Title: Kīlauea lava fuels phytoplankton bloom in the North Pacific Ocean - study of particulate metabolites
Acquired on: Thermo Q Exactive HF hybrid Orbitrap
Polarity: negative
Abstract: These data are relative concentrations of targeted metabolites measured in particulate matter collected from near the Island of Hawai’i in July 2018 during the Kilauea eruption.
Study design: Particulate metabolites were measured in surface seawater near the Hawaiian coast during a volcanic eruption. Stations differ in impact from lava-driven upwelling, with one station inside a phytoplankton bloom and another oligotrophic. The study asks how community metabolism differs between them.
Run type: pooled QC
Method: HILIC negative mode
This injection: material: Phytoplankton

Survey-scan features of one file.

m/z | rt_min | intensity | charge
98.0237 | 4.66 | 6.7e4 | -
109.0397 | 4.70 | 1.9e5 | -
61.0041 | 4.70 | 1.1e5 | -
238.8702 | 4.70 | 7.3e4 | -
152.0379 | 4.72 | 1.3e5 | -
87.0076 | 4.72 | 9.7e4 | -
137.0266 | 4.72 | 6.0e4 | -
233.1547 | 4.73 | 1.0e5 | -
135.0498 | 4.73 | 6.5e4 | -
91.0291 | 4.75 | 9.4e4 | -
160.9106 | 4.75 | 5.8e4 | -
240.1433 | 4.75 | 5.6e4 | -
93.0003 | 4.77 | 2.4e5 | -
194.0757 | 4.77 | 1.1e5 | -
238.1089 | 4.77 | 9.6e4 | -
208.9343 | 4.77 | 9.3e4 | -
61.0272 | 4.80 | 1.8e5 | -
411.0903 | 4.81 | 8.0e4 | -
151.0393 | 4.81 | 6.6e4 | -
311.1697 | 4.81 | 6.5e4 | -
199.1700 | 4.83 | 1.3e5 | -
265.1487 | 4.83 | 8.7e4 | -
60.9671 | 4.84 | 2.5e5 | -
61.0095 | 4.84 | 1.5e5 | -
60.9740 | 4.87 | 9.9e4 | -
61.1146 | 4.89 | 2.8e5 | -
173.9570 | 4.91 | 1.4e5 | -
227.7601 | 4.91 | 1.3e5 | -
125.8991 | 4.91 | 1.2e5 | -
60.9739 | 4.92 | 1.2e5 | -
240.8709 | 4.94 | 1.3e5 | -
61.0053 | 4.94 | 1.1e5 | -
60.9784 | 4.94 | 1.1e5 | -
238.8703 | 4.94 | 8.7e4 | -
473.2836 | 4.98 | 1.4e5 | -
338.9100 | 4.98 | 1.0e5 | -
235.9538 | 4.98 | 9.4e4 | -
61.0171 | 5.00 | 3.1e5 | -
292.8919 | 5.00 | 8.4e4 | -
192.9112 | 5.00 | 7.1e4 | -
268.0715 | 5.00 | 5.8e4 | -
72.9920 | 5.02 | 1.1e5 | -
237.8716 | 5.02 | 9.4e4 | -
156.9431 | 5.02 | 8.1e4 | -
96.9838 | 5.02 | 8.0e4 | -
281.2490 | 5.02 | 6.4e4 | -
101.0233 | 5.02 | 5.9e4 | -
107.9331 | 5.03 | 5.2e4 | -
60.9475 | 5.05 | 1.7e5 | -
135.0291 | 5.05 | 8.4e4 | -
109.0398 | 5.05 | 6.6e4 | -
234.8722 | 5.06 | 1.0e5 | -
411.0905 | 5.06 | 9.5e4 | -
240.1440 | 5.06 | 4.8e4 | -
325.1851 | 5.08 | 7.6e4 | -
232.9248 | 5.09 | 1.5e5 | -
226.1085 | 5.09 | 8.2e4 | -
61.0166 | 5.11 | 2.6e5 | -
203.8688 | 5.12 | 9.9e4 | -
61.1146 | 5.14 | 3.1e5 | -
60.8695 | 5.14 | 3.1e5 | -
152.0347 | 5.14 | 9.5e4 | -
366.0359 | 5.16 | 1.1e5 | -
238.1089 | 5.16 | 8.9e4 | -
107.0492 | 5.17 | 8.3e4 | -
227.7581 | 5.19 | 1.3e5 | -
84.0079 | 5.19 | 1.1e5 | -
61.0270 | 5.22 | 2.0e5 | -
61.0082 | 5.22 | 1.1e5 | -
89.0233 | 5.22 | 1.0e5 | -
107.0353 | 5.22 | 8.7e4 | -
214.0804 | 5.25 | 2.9e5 | -
265.1485 | 5.25 | 8.3e4 | -
98.0237 | 5.25 | 7.2e4 | -
318.7379 | 5.26 | 2.3e5 | -
438.8082 | 5.26 | 1.5e5 | -
224.8036 | 5.26 | 1.4e5 | -
362.7152 | 5.26 | 1.2e5 | -
360.7155 | 5.26 | 1.2e5 | -
233.1547 | 5.26 | 1.1e5 | -
217.8359 | 5.28 | 2.5e5 | -
212.8726 | 5.28 | 6.5e4 | -
226.8011 | 5.30 | 1.3e5 | -
484.7840 | 5.31 | 7.0e4 | -
239.1132 | 5.31 | 6.7e4 | -
251.0321 | 5.33 | 1.0e5 | -
60.9776 | 5.33 | 8.5e4 | -
60.9674 | 5.34 | 2.4e5 | -
226.1087 | 5.36 | 6.6e4 | -
60.9568 | 5.37 | 2.1e5 | -
206.1629 | 5.37 | 9.3e4 | -
96.9838 | 5.37 | 8.4e4 | -
235.9537 | 5.39 | 2.4e5 | -
63.9914 | 5.39 | 1.1e5 | -
209.9489 | 5.40 | 1.1e5 | -
313.9315 | 5.40 | 9.8e4 | -
273.0768 | 5.43 | 2.0e5 | -
228.0702 | 5.43 | 7.1e4 | -
60.9475 | 5.45 | 1.7e5 | -
61.0091 | 5.45 | 1.1e5 | -
203.8686 | 5.45 | 8.2e4 | -
109.0397 | 5.48 | 1.6e5 | -
136.0395 | 5.48 | 8.7e4 | -
205.8672 | 5.48 | 8.0e4 | -
210.0594 | 5.50 | 2.0e5 | -
98.0237 | 5.50 | 6.4e4 | -
311.1695 | 5.51 | 8.0e4 | -
60.9567 | 5.53 | 1.8e5 | -
306.0588 | 5.53 | 8.6e4 | -
212.8348 | 5.53 | 5.8e4 | -
292.8919 | 5.54 | 7.5e4 | -
227.7612 | 5.56 | 1.2e5 | -
60.9745 | 5.57 | 1.1e5 | -
115.0391 | 5.59 | 7.9e4 | -
61.0095 | 5.60 | 1.4e5 | -
203.8687 | 5.60 | 8.0e4 | -
107.9331 | 5.60 | 6.9e4 | -
256.2365 | 5.62 | 3.0e5 | -
172.0068 | 5.62 | 2.3e5 | -
238.8703 | 5.62 | 1.0e5 | -
134.8937 | 5.62 | 7.4e4 | -
61.0270 | 5.64 | 2.1e5 | -
60.8702 | 5.65 | 3.1e5 | -
61.1145 | 5.65 | 3.0e5 | -
109.0397 | 5.65 | 1.5e5 | -
228.0701 | 5.65 | 8.2e4 | -
240.8710 | 5.67 | 8.8e4 | -
281.2493 | 5.68 | 6.5e4 | -
226.1085 | 5.70 | 9.3e4 | -
132.0558 | 5.71 | 2.6e5 | -
325.1850 | 5.71 | 8.1e4 | -
82.9530 | 5.74 | 7.7e4 | -
143.9149 | 5.74 | 5.3e4 | -
195.9055 | 5.76 | 2.1e5 | -
61.0273 | 5.76 | 1.6e5 | -
192.9110 | 5.76 | 9.4e4 | -
178.0806 | 5.76 | 8.1e4 | -
96.9838 | 5.76 | 6.6e4 | -
134.9597 | 5.77 | 5.1e4 | -
152.0346 | 5.79 | 8.9e4 | -
180.0934 | 5.81 | 2.1e5 | -
390.1760 | 5.81 | 1.2e5 | -
111.0190 | 5.82 | 3.1e5 | -
77.9685 | 5.82 | 1.5e5 | -
115.0391 | 5.82 | 7.2e4 | -
135.0968 | 5.84 | 1.4e5 | -
220.9981 | 5.85 | 8.7e4 | -
148.1124 | 5.85 | 5.7e4 | -
238.1088 | 5.87 | 9.1e4 | -
355.0989 | 5.87 | 7.4e4 | -
60.9567 | 5.88 | 2.0e5 | -
292.8920 | 5.88 | 1.2e5 | -
281.2489 | 5.90 | 6.3e4 | -
82.9530 | 5.91 | 7.7e4 | -
239.1403 | 5.93 | 3.0e5 | -
124.9905 | 5.93 | 7.8e4 | -
250.1453 | 5.96 | 8.5e4 | -
107.9331 | 5.96 | 7.0e4 | -
135.9442 | 5.99 | 2.3e5 | -
164.0347 | 5.99 | 1.2e5 | -
238.8701 | 5.99 | 8.4e4 | -
61.0016 | 6.01 | 2.4e5 | -
115.0391 | 6.01 | 7.1e4 | -
227.7569 | 6.02 | 1.2e5 | -
60.9634 | 6.02 | 8.3e4 | -
220.9980 | 6.02 | 6.5e4 | -
227.7591 | 6.04 | 1.5e5 | -
92.0494 | 6.04 | 9.4e4 | -
61.0210 | 6.04 | 9.0e4 | -
96.9838 | 6.04 | 8.4e4 | -
194.9396 | 6.06 | 1.6e5 | -
355.0986 | 6.06 | 9.0e4 | -
310.9026 | 6.07 | 1.0e5 | -
348.8700 | 6.07 | 9.7e4 | -
164.0711 | 6.09 | 1.1e5 | -
233.1547 | 6.10 | 8.8e4 | -
176.8428 | 6.10 | 7.2e4 | -
61.0270 | 6.12 | 1.9e5 | -
61.0088 | 6.12 | 1.1e5 | -
124.9905 | 6.12 | 8.9e4 | -
192.9110 | 6.12 | 7.7e4 | -
250.1452 | 6.13 | 9.7e4 | -
91.0290 | 6.13 | 8.4e4 | -
152.0346 | 6.13 | 7.8e4 | -
61.0045 | 6.15 | 1.3e5 | -
129.0912 | 6.15 | 8.5e4 | -
411.0904 | 6.16 | 1.4e5 | -
112.9847 | 6.16 | 5.1e4 | -
74.9925 | 6.18 | 1.4e5 | -
338.9100 | 6.20 | 9.2e4 | -
325.1848 | 6.21 | 8.2e4 | -
362.0025 | 6.23 | 6.1e4 | -
156.0659 | 6.23 | 5.8e4 | -
82.0399 | 6.26 | 2.5e5 | -
272.8838 | 6.26 | 1.5e5 | -
98.0237 | 6.26 | 9.4e4 | -
265.1483 | 6.26 | 8.8e4 | -
136.9360 | 6.26 | 6.4e4 | -
118.9259 | 6.27 | 1.1e5 | -
135.0293 | 6.27 | 6.6e4 | -
